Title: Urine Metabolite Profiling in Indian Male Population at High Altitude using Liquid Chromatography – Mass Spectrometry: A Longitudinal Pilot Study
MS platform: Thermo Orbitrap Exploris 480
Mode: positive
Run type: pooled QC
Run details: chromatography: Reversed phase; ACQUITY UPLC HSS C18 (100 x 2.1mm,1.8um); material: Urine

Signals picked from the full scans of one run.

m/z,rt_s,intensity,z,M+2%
164.0377,398,5.5e6,-,-
431.2030,398,5.0e6,-,-
332.2071,398,5.0e6,-,-
548.2709,398,5.0e6,-,-
229.1436,398,4.7e6,-,-
251.1315,398,4.1e6,-,-
181.0861,398,3.5e6,-,-
155.1068,398,3.3e6,-,-
233.1208,398,3.2e6,-,-
461.3128,398,3.2e6,-,-
418.2078,398,2.9e6,-,-
415.1968,398,2.8e6,-,-
145.1013,398,2.6e6,-,-
307.1907,398,2.4e6,-,-
215.1432,398,2.3e6,-,-
427.1968,399,2.0e7,1,-
358.2228,399,2.0e7,1,-
211.1330,399,1.9e7,-,-
443.1553,399,1.5e7,1,-
354.1761,399,1.4e7,-,-
468.2443,399,1.4e7,1,-
362.1636,399,1.4e7,-,-
319.1291,399,1.1e7,-,-
423.1653,399,1.0e7,-,-
255.1593,399,1.0e7,-,-
217.1589,399,1.0e7,-,-
492.1717,399,9.9e6,-,-
393.2389,399,8.3e6,-,-
448.2546,399,7.8e6,-,-
339.1917,399,7.7e6,-,-
269.1497,399,7.3e6,-,-
376.1870,399,6.8e6,-,-
425.1448,399,6.4e6,-,-
466.2288,399,6.4e6,-,-
239.1644,399,5.7e6,-,-
396.1869,399,5.6e6,-,-
282.1813,399,5.6e6,-,-
487.2287,399,5.1e6,-,-
175.1119,399,4.8e6,-,-
505.2397,399,3.6e6,-,-
275.1855,399,3.3e6,-,-
476.1767,400,2.0e7,1,-
356.1893,400,1.0e7,-,-
586.2861,400,9.8e6,-,-
294.1337,400,7.8e6,-,-
418.2804,400,5.9e6,-,-
283.1178,400,5.1e6,-,-
265.1075,400,4.1e6,-,-
324.2171,400,3.1e6,-,-
402.2489,400,2.4e6,-,-
446.3117,400,2.3e6,-,-
172.0757,401,1.7e7,-,-
699.2395,401,1.7e7,-,-
207.1017,401,1.1e7,-,-
538.2286,401,1.1e7,-,-
130.0651,401,1.0e7,-,-
115.0542,401,8.7e6,-,-
512.2130,401,6.8e6,-,-
547.2137,401,6.2e6,-,-
258.1337,401,5.7e6,-,-
171.0573,401,5.3e6,-,-
293.1383,401,5.3e6,-,-
491.1932,401,5.2e6,-,-
451.2179,401,5.2e6,-,-
197.0809,401,4.5e6,-,-
336.1812,401,3.9e6,-,-
289.1648,401,3.3e6,-,-
412.2334,401,3.3e6,-,-
441.1394,401,3.2e6,-,-
330.1913,401,3.1e6,-,-
334.1685,401,3.0e6,-,-
358.1509,401,2.5e6,-,-
131.0492,402,2.1e7,-,-
530.2058,402,1.7e7,1,-
356.2434,402,1.7e7,1,-
334.2048,402,8.0e6,-,-
374.1635,402,4.3e6,-,-
282.1338,402,3.2e6,-,-
309.1811,402,3.1e6,-,-
534.2912,402,2.4e6,-,-
568.2390,403,2.0e7,-,-
292.1943,403,1.7e7,-,-
206.0812,403,1.4e7,-,-
247.1330,403,1.0e7,-,-
290.1786,403,8.2e6,-,-
441.1759,403,7.1e6,-,-
505.2944,403,6.9e6,-,-
135.1169,403,5.6e6,-,-
183.1381,403,3.5e6,-,-
265.1046,403,3.2e6,-,-
149.0598,403,3.2e6,-,-
265.1800,403,2.3e6,-,-
370.1686,404,2.0e7,-,-
195.1380,404,1.6e7,-,-
149.1325,404,1.5e7,-,-
429.1736,404,1.4e7,-,-
467.2239,404,1.4e7,-,-
225.1122,404,1.2e7,-,-
364.1968,404,1.1e7,1,-
418.1711,404,1.0e7,-,-
193.1224,404,9.9e6,-,-
447.0925,404,9.7e6,-,-
213.1486,404,9.1e6,-,-
520.2502,404,8.9e6,-,-
243.1228,404,6.9e6,-,-
362.2539,404,6.2e6,-,-
350.1620,404,5.4e6,-,-
296.1857,404,5.1e6,-,-
425.1809,404,5.1e6,-,-
189.0911,404,4.8e6,-,-
443.1916,404,4.7e6,-,-
437.1445,404,4.5e6,-,-
161.0961,404,4.3e6,-,-
408.1867,404,4.2e6,1,-
546.2546,404,4.2e6,-,-
435.2527,404,4.2e6,-,-
351.2167,404,3.9e6,-,-
143.1067,404,3.5e6,-,-
211.1693,404,3.4e6,-,-
417.2123,404,3.3e6,-,-
223.1694,404,2.3e6,-,-
435.2231,404,2.3e6,-,-
449.2317,405,1.5e7,-,-
370.2227,405,1.4e7,-,-
515.1875,405,9.9e6,-,-
387.1653,405,9.1e6,-,-
177.1275,405,8.4e6,-,-
314.1963,405,8.2e6,-,-
316.2119,405,7.6e6,-,-
452.2493,405,7.0e6,-,-
324.1808,405,5.2e6,-,-
409.1532,405,4.9e6,-,-
550.3224,405,4.5e6,-,-
346.2589,405,4.0e6,-,-
392.1919,405,3.9e6,-,-
199.1330,405,3.4e6,-,-
473.2498,405,2.4e6,-,-
374.1999,405,2.4e6,-,-
101.0709,406,2.1e7,-,-
398.2539,406,6.0e6,-,-
229.1547,406,5.0e6,-,-
303.1338,406,3.3e6,-,-
444.2232,407,1.5e7,-,-
360.2384,407,1.4e7,-,-
474.1972,407,9.1e6,1,-
142.1227,407,8.8e6,-,-
225.1599,407,6.9e6,-,-
226.1439,407,6.7e6,-,-
318.2276,407,6.5e6,-,-
358.2049,407,2.3e6,-,-
473.2319,408,9.4e6,1,-
308.1527,408,9.0e6,-,-
492.2443,408,7.1e6,-,-
360.1843,408,2.4e6,-,-
226.3728,409,8.6e6,-,-
376.2696,409,6.8e6,-,-
526.2319,409,5.8e6,-,-
362.1998,409,4.9e6,-,-
264.1631,409,4.9e6,-,-
161.0598,409,4.4e6,-,-
476.2130,409,3.5e6,-,-
593.2345,409,2.3e6,-,-
330.1736,410,1.5e7,1,-
151.0753,410,1.3e7,-,-
346.2227,410,5.7e6,-,-
404.1552,410,4.1e6,-,-
372.1842,410,3.6e6,-,-
269.1749,410,3.4e6,-,-
422.1846,410,3.3e6,-,-
336.1461,410,2.5e6,-,-
228.1959,411,2.0e7,-,-
181.0860,411,1.9e7,-,-
265.1436,411,1.8e7,-,-
463.1579,411,1.3e7,-,-
247.1330,411,1.2e7,-,-
554.2345,411,1.2e7,-,-
329.2153,411,1.1e7,-,-
460.2182,411,1.1e7,-,-
163.0754,411,7.9e6,-,-
487.2377,411,6.4e6,-,-
342.1914,411,5.8e6,-,-
164.0376,411,5.4e6,-,-
384.1479,411,4.5e6,-,-
362.1747,411,4.3e6,-,-
267.1955,411,3.9e6,-,-
205.1224,411,3.5e6,-,-
275.1853,411,3.5e6,-,-
183.1017,411,2.7e6,-,-
491.1948,411,2.6e6,-,-
197.1173,411,2.5e6,-,-
452.1919,412,1.9e7,1,-
450.1762,412,1.8e7,1,-
209.1173,412,1.7e7,-,-
133.0648,412,7.0e6,-,-
176.0707,412,6.8e6,-,-
262.1651,412,6.7e6,-,-
488.2494,412,5.7e6,-,-
149.0961,412,5.3e6,-,-
372.1479,412,5.0e6,-,-
263.1278,412,4.3e6,-,-
284.1493,412,3.6e6,-,-
441.1759,412,3.3e6,-,-
163.1118,412,3.0e6,-,-
340.1757,412,3.0e6,-,-
535.1925,413,1.3e7,-,-
191.1067,413,1.1e7,-,-
591.3178,413,8.2e6,-,-
320.1492,413,6.8e6,-,-
466.2650,413,6.4e6,-,-
532.2214,413,6.1e6,-,-
413.2174,413,5.9e6,-,-
208.0969,413,5.7e6,-,-
217.1224,413,4.8e6,-,-
273.2061,413,4.5e6,-,-
431.2280,413,4.2e6,-,-
326.1963,413,3.3e6,-,-
402.2124,413,3.2e6,-,-
385.1861,413,3.2e6,-,-
385.1499,413,3.2e6,-,-
159.1169,413,3.1e6,-,-
402.1763,413,3.1e6,-,-
475.2650,413,3.0e6,-,-
313.1646,413,2.8e6,-,-
299.1854,413,2.8e6,-,-
145.1013,413,2.5e6,-,-
456.1864,413,2.5e6,-,-
311.1853,413,2.4e6,-,-
195.1016,414,1.8e7,-,-
464.2493,414,1.4e7,1,-
211.1330,414,1.2e7,-,-
195.1380,414,1.2e7,-,-
406.2075,414,1.2e7,1,-
299.1278,414,9.6e6,-,-
253.1800,414,8.1e6,-,-
478.2287,414,6.4e6,1,-
303.1628,414,6.2e6,-,-
502.2287,414,5.8e6,-,-
278.1424,414,5.5e6,-,-
221.1901,414,4.8e6,-,-
387.1655,414,4.6e6,-,-
469.2050,414,4.3e6,-,-
353.2325,414,4.1e6,-,-
394.2075,414,3.7e6,-,-
415.2330,414,3.3e6,-,-
209.1537,414,2.8e6,-,-
116.0706,414,2.6e6,-,-
147.1169,414,2.6e6,-,-
161.0961,414,2.6e6,-,-
143.1067,414,2.6e6,-,-
351.2170,414,2.5e6,-,-
449.2387,414,2.5e6,-,-
356.2434,415,1.9e7,1,-
283.1654,415,1.8e7,1,-
380.1918,415,1.8e7,-,-
507.2806,415,1.7e7,-,-
478.2650,415,1.5e7,1,-
462.2337,415,1.1e7,-,-
324.1805,415,9.6e6,-,-
448.2180,415,9.6e6,-,-
290.1422,415,8.1e6,-,-
312.1806,415,6.2e6,-,-
447.1976,415,6.1e6,-,-
454.2075,415,4.9e6,-,-
341.1960,415,4.2e6,-,-
414.3369,415,4.1e6,-,-
386.1634,415,4.0e6,-,-
525.2697,415,3.9e6,-,-
446.2025,415,3.8e6,-,-
506.2027,415,3.7e6,-,-
551.2602,415,3.5e6,-,-
343.1754,415,3.5e6,-,-
318.1371,415,3.3e6,-,-
494.2598,415,3.2e6,-,-
361.1861,415,3.0e6,-,-
433.2437,415,2.7e6,-,-
384.2383,415,2.5e6,-,-
370.1862,415,2.3e6,-,-
448.2544,416,1.1e7,-,-
165.0910,416,1.0e7,-,-
422.2024,416,9.9e6,-,-
267.1229,416,9.7e6,-,-
496.2755,416,9.1e6,1,-
226.1439,416,9.0e6,-,-
489.2698,416,8.9e6,-,-
378.1761,416,7.6e6,-,-
219.1744,416,7.2e6,-,-
276.1630,416,6.2e6,-,-
219.1381,416,6.2e6,-,-
359.2068,416,5.6e6,-,-
365.2324,416,4.3e6,-,-
479.2493,416,4.1e6,-,-
289.1648,416,3.7e6,-,-
305.1749,416,3.0e6,-,-
455.1897,416,3.0e6,-,-
360.2019,416,2.3e6,-,-
433.2073,417,1.1e7,1,-
311.0554,417,7.4e6,-,-
273.1812,417,4.5e6,-,-
257.1749,417,4.4e6,-,-
295.2018,417,4.3e6,-,-
151.1118,417,2.3e6,-,-
420.1870,418,2.1e7,-,-
463.1926,418,1.6e7,-,-
249.1122,418,1.4e7,-,-
226.3711,418,1.1e7,-,-
493.2395,418,8.9e6,-,-
147.0805,418,6.4e6,-,-
423.1652,418,6.1e6,-,-
522.2912,418,5.4e6,-,-
201.1275,418,4.8e6,-,-
430.2073,418,3.4e6,-,-
128.0455,418,2.6e6,-,-
429.2122,419,1.4e7,1,-
386.2540,419,1.2e7,-,-
451.1941,419,4.4e6,-,-
395.1700,419,3.6e6,-,-
245.1537,419,3.3e6,-,-
118.0863,419,2.4e6,-,-
241.1435,420,5.3e6,-,-
372.2018,420,4.9e6,-,-
372.2748,420,3.6e6,-,-
544.1850,420,3.5e6,-,-
396.2382,420,3.3e6,-,-
197.1537,420,3.1e6,-,-
602.2997,421,1.3e7,-,-
245.0922,421,1.2e7,-,-
524.2493,421,8.1e6,-,-
603.3131,421,7.8e6,-,-
333.2062,421,7.8e6,-,-
381.1908,421,6.7e6,-,-
295.1539,421,5.1e6,-,-
504.1897,421,4.0e6,-,-
444.2958,421,4.0e6,-,-
360.1843,421,3.3e6,-,-
139.1118,421,2.8e6,-,-
345.1909,421,2.4e6,-,-
490.2648,422,2.0e7,1,-
241.1800,422,1.8e7,-,-
457.2048,422,1.3e7,-,-
456.1868,422,1.3e7,1,-
632.3640,422,1.3e7,-,-
246.1524,422,1.0e7,-,-
585.3019,422,1.0e7,-,-
149.0233,422,7.8e6,-,-
205.1588,422,7.0e6,-,-
370.2592,422,6.7e6,-,-
499.1927,422,6.5e6,-,-
886.4640,422,6.0e6,-,-
548.2815,422,5.6e6,-,-
548.3070,422,4.8e6,-,-
480.2806,422,4.4e6,-,-
994.5206,422,4.3e6,-,-
374.2174,422,4.1e6,-,-
286.1651,422,4.0e6,-,-
357.1911,422,3.9e6,-,-
229.1258,422,3.1e6,-,-
187.1482,422,2.6e6,-,-
558.2911,423,1.1e7,-,-
365.2325,423,9.1e6,-,-
442.2075,423,8.6e6,-,-
495.2551,423,8.1e6,-,-
428.1918,423,7.1e6,-,-
226.3730,423,7.0e6,-,-
489.2698,423,6.9e6,-,-
424.2005,423,6.8e6,-,-
249.1487,423,6.8e6,-,-
992.5063,423,6.7e6,-,-
425.1808,423,6.2e6,-,-
290.1788,423,5.8e6,-,-
359.1704,423,5.3e6,-,-
534.2910,423,5.1e6,-,-
270.1701,423,3.8e6,-,-
372.2385,423,3.3e6,-,-
322.1648,424,1.5e7,-,-
130.0652,424,1.0e7,-,-
398.2539,424,9.9e6,1,-
444.2231,424,7.6e6,-,-
520.2756,424,5.5e6,-,-
352.2124,424,5.1e6,-,-
601.2968,424,5.1e6,-,-
149.0597,424,4.7e6,-,-
347.2215,424,4.0e6,-,-
461.2387,424,3.5e6,-,-
251.1279,425,1.6e7,-,-
310.1859,425,1.5e7,1,-
500.2856,425,9.9e6,-,-
494.2389,425,9.8e6,1,-
532.2215,425,8.7e6,-,-
215.1431,425,8.4e6,-,-
424.2180,425,6.5e6,-,-
653.4005,425,6.5e6,-,-
354.1736,425,3.8e6,-,-
121.1012,425,3.1e6,-,-
462.2337,426,1.4e7,1,-
374.1636,426,9.3e6,-,-
382.2592,426,7.9e6,-,-
505.2396,426,7.5e6,-,-
270.1525,426,6.7e6,-,-
634.3799,426,6.1e6,1,-
397.1860,426,6.0e6,-,-
